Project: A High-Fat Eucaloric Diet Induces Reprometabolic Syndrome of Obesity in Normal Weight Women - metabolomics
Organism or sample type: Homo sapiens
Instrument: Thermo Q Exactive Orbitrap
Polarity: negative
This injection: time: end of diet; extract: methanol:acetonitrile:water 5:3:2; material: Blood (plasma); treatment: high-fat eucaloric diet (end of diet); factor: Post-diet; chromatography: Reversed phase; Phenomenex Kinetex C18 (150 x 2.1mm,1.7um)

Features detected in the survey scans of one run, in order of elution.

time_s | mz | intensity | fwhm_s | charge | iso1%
3 | 72.992 | 1.2e5 | 4 | - | -
3 | 93.008 | 3.3e4 | 2 | - | -
6 | 88.987 | 1.2e5 | 4 | - | -
6 | 172.965 | 1.1e4 | 4 | - | -
9 | 172.964 | 1.2e4 | 4 | - | -
10 | 115.002 | 1.6e4 | 3 | - | -
10 | 172.949 | 1.1e4 | 5 | - | -
11 | 88.987 | 1.4e5 | 8 | - | -
12 | 72.992 | 1.2e5 | 3 | - | -
12 | 116.961 | 1.9e4 | 6 | - | -
12 | 145.051 | 1.7e4 | 7 | - | -
15 | 115.002 | 1.5e4 | 4 | - | -
15 | 83.026 | 1.1e4 | 5 | - | -
17 | 116.924 | 4.9e4 | 12 | - | -
17 | 196.904 | 2.2e4 | 3 | - | -
17 | 172.965 | 1.2e4 | 6 | - | -
17 | 194.988 | 1.1e4 | 8 | - | -
17 | 132.953 | 1.1e4 | 13 | - | -
17 | 169.908 | 1.1e4 | 23 | - | -
18 | 93.008 | 3.5e4 | 12 | - | -
19 | 100.998 | 8.2e4 | 2 | - | -
20 | 145.050 | 1.5e4 | 6 | - | -
20 | 115.002 | 1.8e4 | 7 | - | -
20 | 172.965 | 1.3e4 | 4 | - | -
21 | 83.026 | 1.2e4 | 7 | - | -
21 | 142.995 | 1.0e4 | 17 | - | -
23 | 88.987 | 1.6e5 | 14 | - | -
23 | 95.979 | 1.5e5 | 12 | - | -
23 | 117.931 | 1.4e4 | 9 | - | -
24 | 176.894 | 1.2e4 | 26 | - | -
24 | 145.050 | 1.8e4 | 4 | - | -
24 | 172.949 | 1.3e4 | 5 | - | -
24 | 172.965 | 1.1e4 | 6 | - | -
28 | 216.853 | 3.8e5 | 1 | - | -
28 | 295.831 | 5.0e4 | 1 | - | -
28 | 369.983 | 1.8e5 | 1 | - | -
28 | 464.973 | 1.6e5 | 1 | - | -
28 | 446.928 | 9.9e4 | 1 | - | -
28 | 143.914 | 6.4e4 | 1 | - | -
28 | 93.008 | 2.4e4 | 2 | - | -
29 | 522.007 | 2.9e5 | 1 | 2 | 40
29 | 368.985 | 2.9e5 | 2 | - | -
29 | 695.513 | 2.0e5 | 1 | - | -
29 | 380.999 | 1.6e5 | 2 | - | -
29 | 523.007 | 1.6e5 | 3 | - | -
29 | 370.980 | 1.2e5 | 2 | - | -
29 | 718.992 | 7.7e4 | 1 | - | -
29 | 317.991 | 7.4e4 | 2 | - | -
29 | 445.969 | 6.5e4 | 2 | - | -
29 | 365.988 | 5.4e4 | 1 | - | -
29 | 420.010 | 4.0e4 | 2 | - | -
29 | 696.512 | 2.0e5 | 1 | - | -
29 | 521.008 | 2.0e5 | 1 | - | -
29 | 172.000 | 2.0e5 | 2 | - | -
29 | 701.005 | 1.7e5 | 1 | 1 | 47
29 | 303.003 | 1.2e5 | 3 | - | -
29 | 520.508 | 6.4e4 | 1 | - | -
29 | 87.250 | 5.9e4 | 3 | - | -
29 | 523.507 | 4.9e4 | 1 | - | -
29 | 686.028 | 2.1e5 | 2 | 2 | 68
29 | 362.998 | 1.2e5 | 4 | - | -
29 | 313.996 | 6.5e4 | 1 | - | -
29 | 364.994 | 3.3e4 | 1 | - | -
30 | 687.527 | 1.6e5 | 2 | 2 | 108
30 | 339.015 | 3.3e5 | 3 | 2 | 28
30 | 356.993 | 3.2e5 | 3 | - | -
30 | 692.005 | 2.8e5 | 1 | - | -
30 | 680.039 | 2.7e5 | 3 | - | -
30 | 202.987 | 2.4e5 | 1 | - | -
30 | 681.035 | 2.2e5 | 2 | 1 | 53
30 | 320.012 | 1.9e5 | 2 | - | -
30 | 86.751 | 1.8e5 | 3 | - | -
30 | 430.956 | 1.6e5 | 1 | - | -
30 | 316.993 | 1.3e5 | 5 | - | -
30 | 75.228 | 1.2e5 | 2 | - | -
30 | 146.960 | 8.1e4 | 2 | - | -
30 | 340.013 | 5.7e4 | 1 | - | -
30 | 669.054 | 3.6e5 | 2 | 2 | 44
30 | 304.001 | 3.3e5 | 3 | - | -
30 | 412.983 | 3.2e5 | 2 | - | -
30 | 361.020 | 2.3e5 | 3 | - | -
30 | 289.995 | 2.1e5 | 3 | - | -
30 | 283.026 | 1.5e5 | 3 | - | -
30 | 130.032 | 1.3e5 | 3 | - | -
30 | 714.988 | 1.2e5 | 4 | - | -
30 | 263.010 | 1.2e5 | 2 | - | -
30 | 97.967 | 1.0e5 | 2 | - | -
30 | 323.001 | 9.9e4 | 2 | - | -
30 | 834.072 | 9.8e4 | 2 | - | -
30 | 140.002 | 9.1e4 | 2 | - | -
30 | 97.953 | 7.5e4 | 2 | - | -
31 | 305.063 | 3.7e5 | 2 | - | -
31 | 82.258 | 3.0e5 | 2 | - | -
31 | 202.095 | 3.0e5 | 2 | - | -
31 | 172.008 | 2.9e5 | 1 | - | -
31 | 345.026 | 2.1e5 | 3 | - | -
31 | 337.021 | 2.0e5 | 2 | - | -
31 | 311.021 | 1.7e5 | 3 | - | -
31 | 271.025 | 1.7e5 | 3 | - | -
31 | 659.570 | 1.5e5 | 2 | - | -
